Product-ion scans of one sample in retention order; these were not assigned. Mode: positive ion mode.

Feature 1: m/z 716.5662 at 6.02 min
m/z (Th)	norm. int.
716.5580	100
184.0727	22
698.5549	13
536.5007	6
518.4917	5
575.4923	5
264.2682	4
506.4898	1
429.0861	1
554.5082	1
125.0001	1
355.0695	1
663.5726	1
252.2663	1

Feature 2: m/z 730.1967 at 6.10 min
m/z (Th)	norm. int.
184.0734	100
185.0764	8

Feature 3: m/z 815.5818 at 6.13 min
m/z (Th)	norm. int.
806.5670	100
807.5698	88
184.0732	19
815.5721	3
808.5740	3

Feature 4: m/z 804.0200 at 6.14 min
m/z (Th)	norm. int.
783.5709	100
782.5673	95
184.0733	54
784.5756	27
185.0750	5
413.2659	5
745.4842	3
621.4778	2

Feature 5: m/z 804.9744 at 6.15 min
m/z (Th)	norm. int.
783.5695	100
184.0735	92
784.5815	74
745.4784	70
621.4844	69
782.5643	57
785.5754	37
185.0771	12
717.5929	12
599.4981	11
746.4793	11
786.5760	8
622.4815	7
414.2679	6

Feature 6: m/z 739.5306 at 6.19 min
m/z (Th)	norm. int.
680.4968	100
556.5026	70
598.4897	12
184.0737	3
703.5588	3
737.1863	3

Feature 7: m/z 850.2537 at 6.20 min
m/z (Th)	norm. int.
850.2468	100
355.0699	37
371.1016	30
445.1187	19
429.0891	15
815.2101	15
281.0516	8
341.0171	7
503.1089	4
297.0831	4
519.1407	4
223.0620	3
266.9989	3
359.0262	2

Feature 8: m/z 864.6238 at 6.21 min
m/z (Th)	norm. int.
806.5646	100
864.6240	37
184.0725	15
846.6370	11
526.3275	9
522.5271	5
628.5319	4
540.5395	4
478.3241	3
804.5265	3
540.5175	3
804.5490	2

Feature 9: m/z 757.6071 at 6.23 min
m/z (Th)	norm. int.
184.0733	100
757.6144	25
185.0770	5
125.0002	3
496.3352	2
756.0992	2

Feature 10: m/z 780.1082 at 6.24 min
m/z (Th)	norm. int.
759.5696	100
758.5667	70
760.5726	55
184.0734	45
185.0761	6

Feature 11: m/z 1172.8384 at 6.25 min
m/z (Th)	norm. int.
782.5664	100
758.5666	31
1172.8295	30
804.5483	20
780.5469	13
805.5525	12
783.5720	10
184.0726	9
759.5743	8
806.5595	7
781.5498	5
794.5854	3
721.4794	2
745.4738	2

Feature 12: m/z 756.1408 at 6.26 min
m/z (Th)	norm. int.
184.0735	100
124.9989	8
185.0793	6

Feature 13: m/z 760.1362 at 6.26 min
m/z (Th)	norm. int.
184.0729	100
185.0758	37
124.9999	8
186.0778	8
757.1307	5
86.0978	4
758.1307	3

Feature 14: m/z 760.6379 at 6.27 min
m/z (Th)	norm. int.
184.0727	100
185.0753	60
186.0770	39
758.1337	18
124.9998	8
86.0978	3
497.3421	3
498.3444	3
184.9609	3
577.5092	2

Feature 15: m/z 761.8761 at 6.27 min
m/z (Th)	norm. int.
184.0730	100
185.0761	49
186.0773	39
759.1214	9
187.0798	6
124.9995	3

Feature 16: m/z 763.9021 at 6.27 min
m/z (Th)	norm. int.
623.5020	100
579.5342	27
184.0729	13
186.0784	9
185.0772	9
187.0804	4
761.1244	3

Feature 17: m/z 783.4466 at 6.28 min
m/z (Th)	norm. int.
184.0736	100
185.0763	44
781.0567	17
125.0001	7
497.3412	4
86.0980	3
496.3405	3
184.9616	2

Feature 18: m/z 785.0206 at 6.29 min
m/z (Th)	norm. int.
184.0735	100
185.0763	23
186.0777	9
124.9998	4
782.0594	3

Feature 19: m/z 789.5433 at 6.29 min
m/z (Th)	norm. int.
789.5411	100
478.3251	11
526.3334	8
502.3276	7
184.0743	5
599.4934	4
319.1875	2
419.2582	2
575.5081	2
784.5798	2
661.4120	2
759.5648	2
783.5587	2
758.5605	2

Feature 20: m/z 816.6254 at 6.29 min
m/z (Th)	norm. int.
758.5659	100
184.0732	18
808.5770	8
782.5646	6
783.5724	4

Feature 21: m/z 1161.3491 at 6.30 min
m/z (Th)	norm. int.
782.5681	100
758.5677	66
1161.3368	16
783.5726	12
759.5682	11
780.5476	8
184.0725	7
781.5484	7
806.5717	6
805.5549	2
721.4893	2

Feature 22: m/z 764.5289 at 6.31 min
m/z (Th)	norm. int.
623.5022	100
764.5259	76
579.5335	48

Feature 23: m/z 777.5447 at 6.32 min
m/z (Th)	norm. int.
777.5425	100
502.3287	14
478.3292	11
575.5036	6
649.4234	5
758.5640	4
759.5717	3
737.4385	2
760.5685	2
184.0726	2
664.2635	2
637.4208	1
478.2625	1
649.9208	1

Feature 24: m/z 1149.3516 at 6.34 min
m/z (Th)	norm. int.
758.5681	100
782.5657	50
759.5712	21
1149.3397	8
184.0732	8
783.5710	6
780.5491	6
781.5542	5
760.5732	2

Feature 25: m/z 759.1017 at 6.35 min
m/z (Th)	norm. int.
184.0730	100
185.0757	14
124.9999	8
757.1270	4
86.0980	4
756.1300	4
496.3386	2

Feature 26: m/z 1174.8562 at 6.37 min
m/z (Th)	norm. int.
784.5818	100
758.5663	54
808.5829	38
782.5662	25
1174.8457	23
785.5856	21
759.5671	16
806.5648	13
184.0730	11
746.5696	11
809.5867	10
783.5692	9
807.5665	8
780.5463	7

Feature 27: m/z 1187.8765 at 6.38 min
m/z (Th)	norm. int.
784.5834	100
808.5820	95
809.5878	44
758.5694	33
785.5883	28
759.5731	19
782.5707	19
806.5657	16
184.0733	14
783.5733	11
807.5701	11
832.5789	7
810.5962	7
833.5836	6

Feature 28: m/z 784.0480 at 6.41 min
m/z (Th)	norm. int.
184.0735	100
782.0637	11
125.0001	5
185.0759	3
522.3562	2
86.0982	2

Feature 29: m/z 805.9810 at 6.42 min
m/z (Th)	norm. int.
785.5876	100
784.5837	84
184.0735	51
786.5889	27
185.0765	4
747.4959	3
623.4974	2

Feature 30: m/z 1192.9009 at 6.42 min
m/z (Th)	norm. int.
784.5825	100
785.5862	19
808.5818	19
758.5652	18
809.5880	12
782.5663	9
759.5681	9
184.0728	6
783.5705	5
786.5894	2

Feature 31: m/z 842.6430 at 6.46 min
m/z (Th)	norm. int.
784.5853	100
842.6321	27
184.0740	12

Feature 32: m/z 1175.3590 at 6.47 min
m/z (Th)	norm. int.
784.5823	100
785.5856	36
758.5701	31
808.5844	30
782.5718	15
1175.3535	11
184.0737	10
759.5729	9
786.5903	8
746.5697	8
747.5651	7
772.5811	5
809.5933	4
773.5887	3

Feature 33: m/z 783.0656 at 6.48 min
m/z (Th)	norm. int.
184.0729	100
780.5460	3
185.0767	3
124.9998	3
758.5617	3
783.0549	3
781.5580	3

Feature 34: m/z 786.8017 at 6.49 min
m/z (Th)	norm. int.
184.0732	100
185.0761	55
186.0777	27
784.0616	16
784.5828	8
772.5817	7
124.9999	6
86.0979	2

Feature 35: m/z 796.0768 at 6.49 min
m/z (Th)	norm. int.
184.0731	100
579.5334	87
784.5807	40
580.5351	38
785.5851	26
796.0712	14
766.5692	12
778.5566	10
779.5566	5
747.4879	5
623.4966	4
790.5673	4
786.5938	4
748.4954	4

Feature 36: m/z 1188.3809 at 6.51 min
m/z (Th)	norm. int.
784.5825	100
808.5795	45
785.5845	29
772.5826	9
773.5847	8
809.5839	7
184.0730	7
786.5889	5
806.5657	5
807.5650	4
766.5737	2
774.5895	2

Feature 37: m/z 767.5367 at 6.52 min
m/z (Th)	norm. int.
184.0739	100
626.5222	35
185.0769	23
765.1153	7
527.3331	5
125.0005	3
526.3289	3
625.5189	3
732.6066	2

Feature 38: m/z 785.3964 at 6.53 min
m/z (Th)	norm. int.
184.0737	100
185.0764	41
783.0657	18
125.0003	6
86.0982	3
767.5754	3
497.3406	2

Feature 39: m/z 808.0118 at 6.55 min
m/z (Th)	norm. int.
184.0735	100
805.9886	5
784.5803	3
785.5878	3
124.9999	2
748.4960	2
786.5855	2

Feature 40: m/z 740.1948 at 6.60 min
m/z (Th)	norm. int.
599.5021	100
681.4955	35
184.0780	22
681.5274	12
599.4731	11
551.5039	10
681.4717	8
313.2796	3
186.0762	2

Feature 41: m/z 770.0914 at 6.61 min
m/z (Th)	norm. int.
184.0742	100
185.0769	17
125.0006	4

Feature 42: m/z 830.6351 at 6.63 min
m/z (Th)	norm. int.
772.5823	100
184.0731	20
743.5739	20
771.4930	7
647.4959	4
813.5536	3
219.1760	2
757.4995	2

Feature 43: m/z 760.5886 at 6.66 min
m/z (Th)	norm. int.
760.5792	100
184.0735	38
758.1437	9
125.0005	4
496.3389	3
184.9622	3
185.0691	3
184.8501	2
185.1690	2
86.0984	2
504.3430	1
577.5156	1
184.8649	1
478.3289	1

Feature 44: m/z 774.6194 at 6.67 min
m/z (Th)	norm. int.
385.2740	100
390.2771	50
184.0731	38
633.5212	34
185.0769	10
760.5873	8
508.2833	7
761.5872	5
769.5893	4
756.5316	4
770.5934	4
762.5879	4
186.0777	4
772.5778	3

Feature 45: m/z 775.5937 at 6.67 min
m/z (Th)	norm. int.
386.2761	100
385.2727	83
760.5824	55
772.5803	52
390.2766	49
634.5237	48
184.0731	44
761.5887	40
773.5885	40
391.2795	34
768.5928	9
185.0760	7
509.2835	7
508.2832	6

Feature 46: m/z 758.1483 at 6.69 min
m/z (Th)	norm. int.
184.0743	100
125.0008	3
185.0763	3

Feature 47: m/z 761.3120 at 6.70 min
m/z (Th)	norm. int.
184.0734	100
185.0761	32
759.1415	17
125.0002	9
184.9625	6
86.0985	4
497.3418	4
496.3372	3
184.8499	3
578.5214	2

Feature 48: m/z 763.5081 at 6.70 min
m/z (Th)	norm. int.
184.0738	100
185.0766	46
186.0780	34
761.1379	7
187.0805	5
125.0002	2
761.5869	2
760.5817	2

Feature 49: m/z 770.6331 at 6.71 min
m/z (Th)	norm. int.
184.0738	100
761.5867	70
762.5889	64
760.5831	35
763.5916	26
185.0766	14
186.0778	5
768.1194	4
629.5399	2
124.9997	2

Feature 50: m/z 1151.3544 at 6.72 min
m/z (Th)	norm. int.
760.5820	100
782.5629	73
1151.3529	43
761.5859	39
746.5923	10
184.0736	9
783.5593	9
762.5909	9
745.5912	9
744.5850	7
723.4973	3
763.5876	3
780.5816	3
781.5920	3

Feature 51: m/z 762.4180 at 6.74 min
m/z (Th)	norm. int.
184.0739	100
185.0769	54
186.0784	28
760.1401	14
125.0006	5
86.0980	2

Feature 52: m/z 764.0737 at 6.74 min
m/z (Th)	norm. int.
184.0736	100
185.0764	42
186.0776	30
579.5311	6
760.5838	5
187.0814	4
125.0001	4
761.5831	3
761.1339	3

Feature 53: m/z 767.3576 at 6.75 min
m/z (Th)	norm. int.
184.0728	100
626.5195	78
760.5870	45
757.6173	21
185.0767	13
758.5577	7
708.5207	7
625.5179	7
756.5886	5
582.5450	5
761.5981	5
578.5236	4

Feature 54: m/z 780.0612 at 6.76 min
m/z (Th)	norm. int.
780.0576	100
184.0737	41
760.5844	20
504.3438	13
478.3290	9
761.5876	6
505.3436	5
651.9380	4
577.5160	4
479.3336	3
578.5266	2
651.4420	2
639.5355	2
740.4736	1

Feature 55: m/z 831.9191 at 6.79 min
m/z (Th)	norm. int.
810.5991	100
811.6066	99
184.0734	46
812.6078	22
744.5840	5
185.0759	4
786.6035	3
760.5920	2

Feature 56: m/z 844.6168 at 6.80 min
m/z (Th)	norm. int.
844.6201	100
786.5989	99
184.0734	27
835.6008	20
836.6107	18
834.5995	14
837.6088	8

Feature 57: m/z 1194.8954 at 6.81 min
m/z (Th)	norm. int.
760.5829	100
810.5944	78
786.5995	54
761.5884	34
834.5979	31
835.6026	24
811.6054	15
1194.8925	15
184.0739	12
794.6043	7
787.6007	6
768.5917	5
783.6271	5
836.6033	4

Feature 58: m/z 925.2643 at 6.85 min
m/z (Th)	norm. int.
810.5953	100
925.2701	50
355.0688	12
356.0651	11
184.0724	11
890.2351	10
371.0976	10
446.1128	7
429.0835	6
430.0824	6
223.0626	4
372.0985	4
341.0261	4
430.0975	3

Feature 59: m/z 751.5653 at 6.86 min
m/z (Th)	norm. int.
362.2783	100
610.5252	83
361.2762	72
390.2771	61
391.2803	52
388.2931	8
387.2876	8
485.2905	8
733.5266	6
609.5271	6
484.2842	6
203.1811	6
749.1163	5
364.2643	5

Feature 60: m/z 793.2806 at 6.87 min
m/z (Th)	norm. int.
652.5375	100
651.5314	13
184.0730	9
787.6021	7
758.5682	3
786.5983	3

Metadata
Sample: method: reversed phase LC-QTOF; run type: pooled QC
Title: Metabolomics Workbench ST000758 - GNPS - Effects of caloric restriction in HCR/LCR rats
